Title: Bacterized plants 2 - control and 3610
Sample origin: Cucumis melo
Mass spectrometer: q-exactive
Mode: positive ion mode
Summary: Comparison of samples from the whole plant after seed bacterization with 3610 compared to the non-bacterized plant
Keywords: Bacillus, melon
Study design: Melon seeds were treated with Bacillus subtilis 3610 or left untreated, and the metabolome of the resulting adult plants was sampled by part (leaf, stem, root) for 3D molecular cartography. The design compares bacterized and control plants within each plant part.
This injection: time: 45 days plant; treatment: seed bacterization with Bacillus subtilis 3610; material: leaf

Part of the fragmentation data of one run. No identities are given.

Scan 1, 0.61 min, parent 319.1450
Low abundance (<10%): 85.028
Less abundant (10-30%): 139.087, 85.040
Abundant (>30%): 157.097

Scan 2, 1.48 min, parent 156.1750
Low abundance (<10%): 133.109, 118.945
Abundant (>30%): 156.175

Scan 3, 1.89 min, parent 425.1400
Low abundance (<10%): 340.979, 271.799
Less abundant (10-30%): 365.169
Abundant (>30%): 425.138

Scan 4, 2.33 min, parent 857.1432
Low abundance (<10%): 421.041, 397.026, 709.103, 673.088, 255.017, 367.014, 581.809, 156.157, 128.103, 304.331
Less abundant (10-30%): 409.023, 811.135, 415.035
Abundant (>30%): 403.033, 385.023, 427.033

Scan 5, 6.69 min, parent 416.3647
Low abundance (<10%): 152.083, 177.091, 164.083, 123.081, 122.073, 205.122, 163.075, 95.086, 178.095, 137.060, 138.068, 192.110, 135.080, 107.049
Less abundant (10-30%): 191.107, 150.068
Abundant (>30%): 151.075, 416.365

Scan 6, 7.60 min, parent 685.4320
Low abundance (<10%): 273.028, 368.216, 93.071, 409.758, 121.068
Less abundant (10-30%): 573.486, 95.086
Abundant (>30%): 685.435

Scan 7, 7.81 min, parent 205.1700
Low abundance (<10%): 154.990, 188.081, 90.948, 163.098, 135.970, 195.912, 154.946, 187.098, 196.178
Less abundant (10-30%): 205.169
Abundant (>30%): 113.964, 131.974

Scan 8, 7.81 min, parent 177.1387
Low abundance (<10%): 136.086, 148.978, 130.966, 146.961
Less abundant (10-30%): 128.951, 135.926
Abundant (>30%): 177.138, 153.937

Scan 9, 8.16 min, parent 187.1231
Low abundance (<10%): 90.948, 105.935, 146.961, 83.086, 134.962, 98.984, 181.951, 163.965, 108.960, 153.855, 82.933, 135.971
Less abundant (10-30%): 116.952, 163.940, 118.968, 117.959, 123.946, 128.951
Abundant (>30%): 187.123, 88.022

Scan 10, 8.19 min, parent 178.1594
Low abundance (<10%): 149.985, 119.049, 172.953, 89.964, 159.969, 147.969, 91.054, 113.964, 90.948, 115.979, 156.862, 164.116, 109.864, 154.943, 104.039
Less abundant (10-30%): 131.974, 88.022
Abundant (>30%): 178.159

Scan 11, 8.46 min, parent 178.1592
Low abundance (<10%): 119.049, 172.953, 149.985, 90.948, 131.997, 98.908
Less abundant (10-30%): 131.974, 88.022
Abundant (>30%): 178.159
